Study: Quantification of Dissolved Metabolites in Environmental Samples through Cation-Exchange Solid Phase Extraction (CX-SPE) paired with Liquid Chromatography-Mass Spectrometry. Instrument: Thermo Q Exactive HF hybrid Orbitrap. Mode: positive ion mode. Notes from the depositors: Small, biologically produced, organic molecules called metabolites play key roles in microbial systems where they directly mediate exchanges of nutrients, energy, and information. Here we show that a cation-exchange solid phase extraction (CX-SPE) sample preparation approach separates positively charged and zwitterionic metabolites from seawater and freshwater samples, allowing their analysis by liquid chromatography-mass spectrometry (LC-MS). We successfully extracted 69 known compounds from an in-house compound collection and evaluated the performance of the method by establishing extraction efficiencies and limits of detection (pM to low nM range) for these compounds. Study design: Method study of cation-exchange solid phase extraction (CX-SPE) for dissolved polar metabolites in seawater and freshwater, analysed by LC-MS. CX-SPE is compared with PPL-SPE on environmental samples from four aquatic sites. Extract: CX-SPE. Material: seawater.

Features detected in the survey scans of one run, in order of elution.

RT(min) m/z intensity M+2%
7.38 208.097 1.7e4 -
7.38 88.022 1.6e4 -
7.39 464.993 3.1e4 -
7.39 580.687 2.8e4 -
7.39 141.114 2.6e4 -
7.39 244.118 2.5e4 -
7.39 217.107 2.0e4 -
7.39 104.107 1.6e4 -
7.41 329.280 4.4e4 -
7.41 143.154 3.1e4 -
7.41 114.067 2.8e4 -
7.41 239.149 2.7e4 -
7.41 422.202 2.5e4 -
7.41 335.159 2.3e4 -
7.41 318.301 1.8e4 -
7.41 220.169 1.6e4 -
7.42 98.090 3.8e4 -
7.42 227.139 3.4e4 -
7.42 319.055 2.6e4 -
7.42 67.030 2.5e4 -
7.42 379.172 2.3e4 -
7.42 136.971 2.3e4 -
7.42 245.095 2.1e4 -
7.42 174.113 1.8e4 -
7.44 86.097 3.9e4 -
7.44 70.041 2.5e4 -
7.44 561.082 2.2e4 -
7.45 445.667 7.4e4 -
7.45 192.123 3.2e4 -
7.45 170.118 2.6e4 -
7.47 123.056 4.3e4 -
7.47 299.160 4.2e4 -
7.47 126.078 3.8e4 -
7.47 179.064 2.7e4 -
7.47 340.619 2.5e4 -
7.48 474.145 8.1e4 -
7.48 232.062 4.1e4 -
7.48 369.101 3.0e4 -
7.48 245.079 2.6e4 -
7.48 134.118 2.5e4 -
7.48 188.128 2.3e4 -
7.48 91.042 2.3e4 -
7.48 140.071 2.0e4 -
7.50 579.688 4.0e4 -
7.50 391.190 3.3e4 -
7.50 193.002 2.7e4 -
7.50 134.071 2.5e4 -
7.50 233.915 2.4e4 -
7.50 144.081 2.4e4 -
7.50 153.077 2.3e4 -
7.50 178.058 2.1e4 -
7.50 680.479 2.0e4 -
7.50 536.165 2.0e4 -
7.51 146.081 6.4e4 -
7.51 168.063 4.3e4 -
7.51 142.098 2.8e4 -
7.53 396.169 5.1e4 -
7.53 474.646 5.0e4 -
7.53 202.993 4.3e4 -
7.53 252.138 3.7e4 -
7.53 539.227 3.3e4 -
7.53 140.959 2.5e4 -
7.53 88.022 2.1e4 -
7.53 331.202 2.1e4 -
7.53 150.091 2.1e4 -
7.54 229.118 6.2e4 -
7.54 186.222 3.6e4 -
7.54 453.190 3.2e4 -
7.54 181.190 2.9e4 -
7.54 361.016 2.5e4 -
7.54 164.107 2.4e4 -
7.56 550.709 7.8e4 -
7.56 180.380 7.1e4 -
7.56 181.646 6.6e4 -
7.56 104.969 6.5e4 -
7.56 249.124 5.8e4 -
7.56 136.994 5.6e4 -
7.56 111.044 4.4e4 -
7.56 524.216 3.9e4 -
7.56 279.159 3.4e4 -
7.56 124.040 3.0e4 -
7.56 466.991 2.7e4 -
7.56 180.784 2.3e4 -
7.56 162.112 2.1e4 -
7.56 160.108 1.9e4 -
7.56 135.055 1.6e4 -
7.58 166.975 8.0e4 -
7.58 106.948 4.2e4 -
7.58 135.011 4.0e4 -
7.58 96.081 3.6e4 -
7.58 135.044 2.1e4 -
7.59 136.019 3.5e4 -
7.59 98.090 3.2e4 -
7.59 616.264 2.6e4 -
7.59 187.121 2.2e4 -
7.61 109.040 5.6e4 -
7.61 227.242 5.3e4 -
7.61 90.916 4.8e4 -
7.61 145.995 3.0e4 -
7.61 84.081 2.9e4 -
7.61 178.108 2.7e4 -
7.61 170.027 2.6e4 -
7.61 102.055 2.2e4 -
7.62 150.965 6.0e4 -
7.62 168.113 4.5e4 -
7.62 78.956 3.4e4 -
7.62 141.963 2.6e4 -
7.62 169.097 2.5e4 -
7.64 85.040 3.2e4 -
7.64 138.055 3.2e4 -
7.64 98.097 2.7e4 -
7.64 109.102 2.6e4 -
7.64 148.112 2.3e4 -
7.65 489.045 6.9e4 -
7.65 163.001 6.9e4 -
7.65 657.255 4.2e4 -
7.65 399.347 3.8e4 -
7.65 371.092 3.7e4 -
7.65 475.144 3.7e4 -
7.65 112.040 3.3e4 -
7.65 181.192 3.3e4 -
7.65 210.113 3.2e4 -
7.65 275.103 2.7e4 -
7.65 98.061 2.5e4 -
7.65 313.996 2.4e4 -
7.65 138.969 2.3e4 -
7.65 82.945 2.1e4 -
7.67 140.034 7.5e4 -
7.67 561.082 2.4e4 -
7.68 141.066 8.3e4 -
7.68 185.067 6.5e4 -
7.68 124.460 3.2e4 -
7.68 659.288 3.1e4 -
7.68 372.961 3.0e4 -
7.68 352.047 2.7e4 -
7.68 123.081 2.5e4 -
7.68 298.176 2.4e4 -
7.68 136.097 2.4e4 -
7.68 91.042 2.4e4 -
7.68 150.091 1.8e4 -
7.70 613.246 5.5e4 -
7.70 449.337 4.6e4 -
7.70 119.084 3.5e4 -
7.70 368.601 3.5e4 -
7.70 189.113 2.9e4 -
7.70 195.088 2.8e4 -
7.70 108.081 2.5e4 -
7.70 224.092 2.3e4 -
7.70 184.170 2.1e4 -
7.71 183.157 4.2e4 -
7.71 579.277 3.4e4 -
7.71 410.183 3.2e4 -
7.71 181.097 3.1e4 -
7.71 353.207 2.9e4 -
7.71 158.118 2.6e4 -
7.71 160.108 2.4e4 -
7.71 430.021 2.1e4 -
7.71 317.171 2.1e4 -
7.73 437.612 3.0e4 -
7.73 714.211 2.9e4 -
7.73 453.190 2.5e4 -
7.73 180.109 2.5e4 -
7.73 93.034 2.4e4 -
7.73 150.113 2.2e4 -
7.73 121.076 2.1e4 -
7.73 82.049 2.1e4 -
7.73 121.029 2.1e4 -
7.73 512.504 1.8e4 -
7.74 430.058 7.4e4 -
7.74 641.146 5.8e4 -
7.74 216.096 4.2e4 -
7.74 89.108 3.0e4 -
7.74 153.077 2.6e4 -
7.74 127.062 2.3e4 -
7.74 272.152 1.7e4 -
7.76 291.112 7.8e4 -
7.76 181.150 5.0e4 -
7.76 98.090 3.4e4 -
7.76 123.742 3.3e4 -
7.76 107.071 2.6e4 -
7.76 162.103 2.5e4 -
7.76 261.121 2.3e4 -
7.76 407.050 2.2e4 -
7.76 104.107 1.9e4 -
7.78 62.073 7.6e4 -
7.79 543.156 5.2e4 -
7.79 98.091 2.5e4 -
7.79 257.165 2.3e4 -
7.79 67.030 1.9e4 -
7.79 412.993 1.5e4 -
7.81 218.970 7.2e4 -
7.81 170.100 2.8e4 -
7.81 113.060 2.7e4 -
7.81 193.002 2.4e4 -
7.81 163.087 1.7e4 -
7.82 131.163 3.1e4 -
7.82 84.045 3.0e4 -
7.82 124.461 2.8e4 -
7.82 215.088 2.0e4 -
7.82 136.971 2.0e4 -
7.82 217.107 1.9e4 -
7.82 204.124 1.9e4 -
7.82 159.031 1.9e4 -
7.82 179.118 1.8e4 -
7.82 185.129 1.6e4 -
7.84 173.071 1.8e4 -
7.84 113.084 1.7e4 -
7.85 412.390 7.3e4 -
7.85 385.197 4.3e4 -
7.85 178.108 3.1e4 -
7.85 572.135 2.4e4 -
7.85 189.020 2.2e4 -
7.85 250.107 2.1e4 -
7.85 398.125 2.1e4 -
7.87 79.042 2.7e4 -
7.87 399.347 2.6e4 -
7.87 198.149 2.5e4 -
7.87 88.022 2.4e4 -
7.87 522.248 2.1e4 -
7.87 220.133 2.1e4 -
7.87 240.123 1.9e4 -
7.87 113.046 1.8e4 -
7.87 245.095 1.7e4 -
7.87 285.182 1.7e4 -
7.87 86.036 1.4e4 -
7.87 172.110 1.4e4 -
7.89 536.166 2.0e4 -
7.89 133.072 1.9e4 -
7.89 245.113 1.8e4 -
7.89 233.112 1.6e4 -
7.90 143.154 2.8e4 -
7.90 422.203 2.1e4 -
7.90 139.098 1.4e4 -
7.92 155.054 6.3e4 -
7.92 156.102 2.3e4 -
7.92 318.170 1.8e4 -
7.92 208.133 1.4e4 -
7.93 226.108 2.5e4 -
7.93 97.065 2.0e4 -
7.93 149.060 1.7e4 -
7.95 354.337 5.5e4 -
7.95 474.646 3.3e4 -
7.95 216.067 3.1e4 -
7.95 340.619 2.8e4 -
7.95 523.232 2.0e4 -
7.95 178.986 1.8e4 -
7.95 351.991 1.5e4 -
7.95 108.045 1.4e4 -
7.97 170.081 2.8e4 -
7.97 427.155 2.2e4 -
7.97 128.071 2.2e4 -
7.97 331.201 1.8e4 -
7.97 199.127 1.6e4 -
7.97 142.061 1.5e4 -
7.97 207.124 1.5e4 -
7.98 166.108 4.3e4 -
7.98 120.056 2.4e4 -
7.98 243.134 1.9e4 -
7.98 218.936 1.9e4 -
8.00 217.089 1.7e4 -
8.00 266.173 1.4e4 -
8.00 211.867 1.4e4 -
8.01 100.051 3.7e4 -
8.01 251.223 2.9e4 -
8.01 96.058 2.2e4 -
8.01 410.183 2.0e4 -
8.01 189.074 1.9e4 -
8.01 187.144 1.8e4 -
8.01 140.071 1.7e4 -
8.01 175.098 1.7e4 -
8.01 163.050 1.7e4 -
8.03 141.034 3.8e4 -
8.03 84.081 2.2e4 -
8.03 314.018 2.2e4 -
8.03 170.027 1.8e4 -
8.03 120.081 1.5e4 -
8.03 113.084 1.4e4 -
8.05 216.096 2.4e4 -
8.05 82.945 2.1e4 -
8.05 295.058 2.0e4 -
8.05 188.128 1.8e4 -
8.05 313.996 1.7e4 -
8.05 98.097 1.7e4 -
8.05 140.107 1.6e4 -
8.06 93.138 3.8e4 -
8.06 182.081 2.1e4 -
8.06 235.108 1.7e4 -
8.08 138.137 3.2e4 -
8.08 158.081 2.9e4 -
8.08 379.172 2.3e4 -
8.08 394.190 1.8e4 -
8.08 234.185 1.5e4 -
8.09 114.067 2.3e4 -
8.09 319.055 2.3e4 -
8.09 394.234 2.0e4 -
8.11 448.164 2.8e4 -
8.11 561.082 2.2e4 -
8.11 153.102 2.0e4 -
8.11 430.021 2.0e4 -
8.11 104.107 1.7e4 -
8.11 115.123 1.6e4 -
8.11 159.031 1.4e4 -
8.11 108.081 1.3e4 -
8.12 105.045 8.7e4 -
8.12 714.211 2.3e4 -
8.12 163.087 1.9e4 -
8.12 167.082 1.4e4 -
8.14 198.124 7.2e4 -
8.14 580.687 2.8e4 -
8.14 152.071 2.5e4 -
8.14 167.093 2.2e4 -
8.14 150.113 1.9e4 -
8.14 463.136 1.8e4 -
8.14 109.102 1.7e4 -
8.14 349.994 1.7e4 -
8.14 103.956 1.6e4 -
8.14 154.098 1.5e4 -
8.15 456.156 2.4e4 -
8.15 462.143 2.3e4 -
8.15 120.056 1.9e4 -
8.15 551.709 1.8e4 -
8.15 157.061 1.8e4 -
8.17 466.991 3.0e4 -
8.17 121.040 2.1e4 -
8.17 198.149 2.1e4 -
8.17 134.118 2.0e4 -
8.17 244.134 1.7e4 -
8.17 185.129 1.7e4 -
8.19 250.941 1.6e4 -
8.19 68.050 1.6e4 -
8.19 178.986 1.6e4 -
8.20 160.108 2.8e4 -
8.20 174.124 2.3e4 -
8.20 217.107 2.2e4 -
8.20 412.993 1.9e4 -
8.20 179.118 1.7e4 -
8.20 224.092 1.7e4 -
8.22 107.071 2.3e4 -
8.22 202.108 1.6e4 -
8.22 82.053 1.4e4 -
8.24 436.198 2.2e4 -
8.24 150.113 2.0e4 -
8.24 400.888 1.7e4 -
8.24 506.040 1.6e4 -
8.25 369.102 2.0e4 -
8.25 110.080 1.8e4 -
8.25 196.109 1.6e4 -
8.25 84.081 1.3e4 -
8.27 304.176 2.6e4 -
8.27 114.055 2.2e4 -
8.27 132.066 2.2e4 -
8.27 179.064 2.1e4 -
8.27 245.150 2.1e4 -
8.27 326.160 2.0e4 -
8.27 421.173 1.4e4 -
8.28 208.170 1.9e4 -
8.30 412.390 7.9e4 -
8.30 354.336 3.2e4 -
8.30 130.061 2.4e4 -
8.30 188.128 1.8e4 -
8.30 84.045 1.8e4 -
8.31 319.055 2.3e4 -
8.31 136.971 1.6e4 -
8.31 252.025 1.6e4 -
8.33 126.078 3.3e4 -
8.33 551.211 2.3e4 -
8.33 174.113 2.2e4 -
8.33 154.086 2.0e4 -
8.33 312.144 2.0e4 -
8.33 257.165 2.0e4 -
8.33 137.071 1.9e4 -
8.33 135.102 1.9e4 -
8.33 155.082 1.7e4 -
8.33 157.134 1.5e4 -
8.33 156.102 1.5e4 -
8.34 124.076 3.3e4 -
8.34 429.198 2.4e4 -
8.34 411.260 2.0e4 -
8.34 184.108 1.8e4 -
8.34 175.108 1.5e4 -
8.36 117.103 2.2e4 -
8.36 115.051 1.8e4 -
8.38 335.986 7.0e4 -
8.38 136.022 5.9e4 -
8.38 496.119 4.1e4 -
8.38 526.097 2.6e4 -
8.38 170.118 2.2e4 -
8.38 173.092 1.7e4 -
8.38 202.108 1.4e4 -
8.38 211.867 1.3e4 -
8.39 547.073 7.2e4 -
8.39 602.662 2.7e4 -
8.39 193.002 2.3e4 -
8.39 390.575 2.1e4 -
8.39 760.158 1.9e4 -
8.39 354.051 1.4e4 -
8.41 391.574 2.0e4 -
8.41 398.125 1.6e4 -
8.42 337.983 8.0e4 -
8.42 124.898 6.3e4 -
